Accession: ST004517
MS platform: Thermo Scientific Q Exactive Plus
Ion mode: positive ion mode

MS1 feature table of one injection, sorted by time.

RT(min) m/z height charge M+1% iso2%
10.42 524.832 2.3e6 - - -
10.42 516.319 2.3e6 1 27 -
10.42 512.062 2.2e6 - - -
10.42 524.581 2.1e6 2 68 -
10.42 520.324 2.1e6 2 52 -
10.42 520.575 2.1e6 2 34 -
10.42 516.068 2.0e6 2 65 -
10.42 511.811 1.8e6 - - -
10.42 529.589 1.6e6 - - -
10.42 699.105 1.3e6 3 122 -
10.42 253.143 6.7e5 - - -
10.42 693.430 6.4e5 3 85 -
10.42 512.564 6.3e5 - - -
10.42 516.820 5.9e5 2 103 -
10.42 687.754 4.8e5 3 135 -
10.42 682.078 4.8e5 3 87 -
10.44 561.335 1.0e6 2 53 -
10.44 504.273 8.1e5 2 46 -
10.45 689.090 5.4e5 3 123 -
10.45 355.263 4.6e5 - - -
10.46 527.325 2.4e6 - - -
10.46 535.838 2.2e6 - - -
10.46 535.587 2.1e6 2 66 -
10.46 531.582 2.1e6 - - -
10.46 523.068 1.9e6 - - -
10.46 527.074 1.9e6 2 71 -
10.46 521.326 1.8e6 2 62 -
10.46 522.817 1.8e6 2 63 -
10.46 521.577 1.8e6 - - -
10.46 531.331 1.8e6 2 64 -
10.46 540.596 1.5e6 - - -
10.46 373.274 1.2e6 1 30 -
10.46 522.316 1.2e6 3 90 -
10.46 713.780 9.8e5 3 121 -
10.46 512.813 6.3e5 2 53 -
10.46 508.556 6.3e5 2 54 -
10.46 532.083 5.7e5 - - -
10.46 523.570 5.6e5 - - -
10.46 513.063 5.5e5 - - -
10.46 508.807 5.5e5 - - -
10.46 504.300 5.2e5 2 58 -
10.46 504.550 5.0e5 1 24 -
10.46 522.078 4.7e5 - - -
10.46 527.826 4.6e5 - - -
10.46 536.341 4.6e5 - - -
10.48 532.795 2.1e6 2 52 -
10.48 541.332 1.9e6 3 76 -
10.48 535.656 1.5e6 3 73 -
10.48 524.282 1.2e6 2 52 -
10.48 529.981 1.1e6 3 80 -
10.49 609.328 2.0e6 1 36 -
10.49 513.813 4.5e5 2 50 -
10.50 538.331 2.4e6 - - -
10.50 538.080 2.3e6 2 61 -
10.50 542.337 2.3e6 2 58 -
10.50 542.588 2.3e6 - - -
10.50 546.594 2.2e6 2 71 -
10.50 546.844 2.2e6 - - -
10.50 534.074 2.2e6 2 33 -
10.50 533.824 2.0e6 2 59 -
10.50 532.583 1.7e6 - - -
10.50 532.834 1.0e6 - - -
10.50 528.076 8.2e5 2 54 -
10.50 523.819 8.1e5 2 53 -
10.50 519.563 7.7e5 2 57 -
10.50 528.327 6.7e5 - - -
10.50 728.455 6.7e5 3 103 -
10.50 515.557 6.5e5 - - -
10.50 538.833 6.5e5 - - -
10.50 524.070 6.4e5 - - -
10.50 519.814 6.2e5 - - -
10.50 543.089 6.0e5 - - -
10.50 480.256 4.8e5 - - -
10.50 703.765 4.5e5 3 100 -
10.50 533.085 4.5e5 - - -
10.50 482.229 4.4e5 1 21 -
10.52 551.602 1.3e6 - - -
10.52 536.992 1.2e6 3 92 -
10.52 583.348 9.2e5 2 58 -
10.52 526.285 8.0e5 2 58 -
10.52 525.641 4.9e5 3 52 -
10.53 556.008 1.5e6 3 88 -
10.53 550.334 1.1e6 3 77 -
10.53 544.656 8.8e5 3 101 -
10.54 543.339 2.0e6 2 60 -
10.54 554.809 1.9e6 2 55 -
10.54 543.590 1.8e6 - - -
10.54 546.295 1.0e6 2 59 -
10.54 539.333 8.1e5 - - -
10.54 534.826 7.4e5 2 88 -
10.54 526.313 7.4e5 2 44 -
10.54 539.083 7.1e5 2 74 -
10.54 535.076 6.9e5 - - -
10.54 652.317 6.7e5 1 28 -
10.54 562.860 6.5e5 - - -
10.54 554.096 5.9e5 - - -
10.54 544.091 5.7e5 - - -
10.56 549.338 2.1e6 - - -
10.56 557.601 2.1e6 2 64 -
10.56 549.087 2.1e6 2 66 -
10.56 553.594 2.0e6 - - -
10.56 312.123 2.0e6 1 20 -
10.56 557.852 2.0e6 2 34 -
10.56 553.344 1.9e6 2 82 -
10.56 544.830 1.8e6 2 74 -
10.56 545.081 1.8e6 2 35 -
10.56 562.609 1.7e6 - - -
10.56 530.820 7.1e5 1 25 -
10.56 526.564 6.2e5 - - -
10.56 530.569 5.9e5 2 82 -
10.56 549.840 5.6e5 - - -
10.56 743.131 5.6e5 3 119 -
10.58 576.358 3.8e6 3 87 -
10.58 570.683 1.5e6 3 97 -
10.58 565.008 1.2e6 1 19 -
10.58 559.332 1.1e6 3 80 -
10.58 551.667 1.1e6 3 84 -
10.58 452.312 6.4e5 1 24 -
10.58 535.827 5.3e5 - - -
10.58 565.676 5.1e5 - - -
10.58 545.992 4.7e5 3 87 -
10.60 568.858 2.0e6 - - -
10.60 564.601 1.9e6 - - -
10.60 560.094 1.8e6 2 71 -
10.60 568.607 1.8e6 2 74 -
10.60 554.597 1.8e6 - - -
10.60 560.345 1.8e6 2 36 -
10.60 555.837 1.6e6 - - -
10.60 554.346 1.6e6 2 77 -
10.60 556.088 1.6e6 2 42 -
10.60 564.350 1.5e6 2 71 -
10.60 573.616 1.5e6 - - -
10.60 548.298 8.4e5 2 49 -
10.60 519.797 7.7e5 - - -
10.60 605.361 7.6e5 2 72 -
10.60 550.089 6.9e5 2 50 -
10.60 541.576 6.4e5 2 60 -
10.60 545.832 6.4e5 2 63 -
10.60 569.360 6.3e5 - - -
10.60 546.083 5.9e5 - - -
10.60 565.103 5.9e5 - - -
10.60 555.098 5.7e5 - - -
10.60 537.570 5.5e5 1 36 -
10.60 757.807 5.3e5 3 112 -
10.60 541.827 4.9e5 1 34 -
10.60 537.820 4.4e5 - - -
10.62 576.822 1.8e6 2 57 -
10.62 568.308 9.3e5 2 64 -
10.62 407.279 6.2e5 1 27 -
10.62 546.833 4.4e5 - - -
10.62 464.285 4.4e5 - - -
10.62 580.369 4.4e5 - - -
10.64 591.033 4.1e6 3 80 -
10.64 397.212 3.1e6 1 26 -
10.64 579.864 2.2e6 - - -
10.64 575.608 2.0e6 - - -
10.64 567.094 1.9e6 - - -
10.64 571.100 1.9e6 2 75 -
10.64 571.351 1.9e6 2 37 -
10.64 565.603 1.8e6 - - -
10.64 584.622 1.8e6 - - -
10.64 575.358 1.8e6 2 76 -
10.64 565.352 1.8e6 2 72 -
10.64 579.613 1.7e6 2 85 -
10.64 566.843 1.7e6 2 89 -
10.64 585.358 1.6e6 3 73 -
10.64 579.683 1.4e6 3 86 -
10.64 566.341 1.2e6 3 80 -
10.64 574.007 1.0e6 3 87 -
10.64 561.096 8.8e5 2 51 -
10.64 272.128 7.8e5 - - -
10.64 548.576 7.5e5 1 23 -
10.64 552.833 7.4e5 1 26 -
10.64 552.582 7.4e5 2 54 -
10.64 556.839 7.0e5 2 67 -
10.64 567.596 6.1e5 - - -
10.64 566.104 6.1e5 - - -
10.64 576.109 6.0e5 - - -
10.64 547.328 5.5e5 - - -
10.64 548.827 5.0e5 - - -
10.64 547.084 4.6e5 - - -
10.64 772.482 4.6e5 3 125 -
10.65 517.175 2.3e6 1 39 -
10.65 557.090 8.1e5 - - -
10.65 484.244 7.9e5 1 28 -
10.65 696.343 6.9e5 1 31 -
10.65 558.091 4.9e5 - - -
10.66 627.374 8.7e5 2 57 -
10.66 577.111 5.7e5 - - -
10.66 557.840 5.5e5 2 58 -
10.68 578.101 1.9e6 - - -
10.68 590.871 1.9e6 - - -
10.68 576.609 1.8e6 - - -
10.68 595.629 1.8e6 - - -
10.68 586.614 1.8e6 - - -
10.68 590.620 1.8e6 2 80 -
10.68 582.357 1.6e6 2 40 -
10.68 541.308 1.5e6 2 56 -
10.68 586.363 1.5e6 2 75 -
10.68 582.107 1.5e6 2 87 -
